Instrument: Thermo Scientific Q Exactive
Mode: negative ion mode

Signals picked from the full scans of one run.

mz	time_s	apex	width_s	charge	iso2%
138.019	64	1.6e6	14	1	1
126.905	89	2.4e6	56	-	-
121.029	111	2.1e6	43	-	-
298.943	117	4.0e6	11	1	-
473.282	120	1.7e6	10	1	6
265.148	121	3.3e6	9	1	4
281.059	122	1.4e6	6	2	-
311.168	123	2.9e6	8	1	4
325.184	123	2.5e6	8	1	4
297.153	124	1.3e6	8	1	4
483.169	125	1.6e6	9	-	-
296.119	125	1.0e6	9	2	-
300.637	126	1.8e6	5	2	-
865.501	127	1.5e6	6	1	20
172.991	128	1.1e6	16	1	-
293.630	128	3.0e6	5	2	-
292.622	128	4.7e6	6	2	-
285.614	128	1.6e6	5	2	-
291.614	128	1.6e6	5	2	-
286.622	129	3.9e6	5	2	-
279.614	129	1.2e7	6	2	-
314.975	129	1.7e6	14	1	8
239.013	129	1.0e6	9	-	-
280.622	130	3.8e6	5	2	-
432.221	130	1.3e6	5	1	-
278.606	131	1.7e6	8	2	-
248.080	132	1.9e6	5	2	-
246.007	137	1.2e6	14	1	4
592.225	137	3.1e6	9	-	-
515.304	137	1.5e6	8	1	-
295.609	138	2.4e7	9	2	-
296.606	138	1.5e6	10	2	-
94.980	139	1.6e6	23	-	-
327.233	140	1.4e8	5	1	2
365.342	140	2.3e6	5	1	-
655.472	140	1.3e6	4	1	-
355.264	140	1.4e6	5	-	-
248.023	141	1.1e7	9	1	1
294.601	141	2.7e6	10	2	-
304.236	142	3.6e7	6	-	-
331.264	142	1.3e7	5	1	3
631.472	142	2.2e6	3	1	-
273.186	142	2.0e6	5	1	-
322.184	142	1.7e6	5	-	-
309.279	142	7.4e6	5	1	3
311.295	142	1.5e6	6	1	-
119.017	142	1.5e6	33	-	-
303.232	142	1.6e8	6	-	-
329.248	142	5.0e7	5	1	3
287.611	142	2.1e7	6	2	-
305.248	142	1.6e7	5	1	-
307.264	142	9.8e6	5	1	-
297.280	142	4.1e6	6	1	-
286.603	142	4.0e6	7	2	-
305.239	142	4.0e6	5	1	-
587.504	142	2.3e6	4	1	-
607.472	142	2.0e6	4	1	-
611.504	142	1.3e6	3	-	-
315.232	142	1.3e6	5	1	-
301.217	143	6.6e7	5	1	-
567.535	143	4.4e6	4	1	10
153.981	143	2.3e6	14	-	-
585.488	143	1.8e6	4	1	-
295.264	143	1.4e6	5	1	-
288.609	143	1.3e6	7	2	-
605.456	143	1.1e6	4	1	-
182.046	143	1.2e6	7	1	-
343.285	143	1.8e6	6	1	-
283.264	144	3.7e8	6	1	2
281.248	144	1.1e8	5	1	-
235.170	144	5.8e6	5	1	-
565.519	144	2.4e6	4	1	-
121.029	144	2.0e6	4	-	-
270.252	144	1.7e6	5	-	-
255.365	144	1.8e6	2	-	-
379.252	144	1.5e6	6	-	-
254.623	144	1.2e6	6	-	-
563.504	144	2.9e6	4	1	-
328.162	144	1.8e6	11	-	-
583.472	144	1.3e6	4	1	-
561.488	144	1.2e6	4	1	-
269.248	145	9.5e6	5	-	-
233.154	145	2.7e6	5	1	-
282.153	145	2.0e6	5	1	-
279.233	145	1.4e8	5	1	-
119.017	145	1.5e6	4	-	-
539.503	145	4.8e6	4	1	9
447.134	145	4.0e6	5	1	3
537.488	145	1.7e6	4	1	-
559.472	145	1.5e6	4	1	-
535.472	145	2.2e6	3	1	-
267.232	145	1.5e6	5	-	-
255.233	146	3.1e8	5	1	1
253.217	146	8.5e6	5	1	-
277.217	146	4.1e6	5	1	-
288.619	146	1.7e7	6	2	-
511.472	146	2.5e6	4	-	-
315.254	146	2.4e6	5	1	-
348.177	146	1.7e6	6	2	-
351.220	146	1.2e6	5	1	-
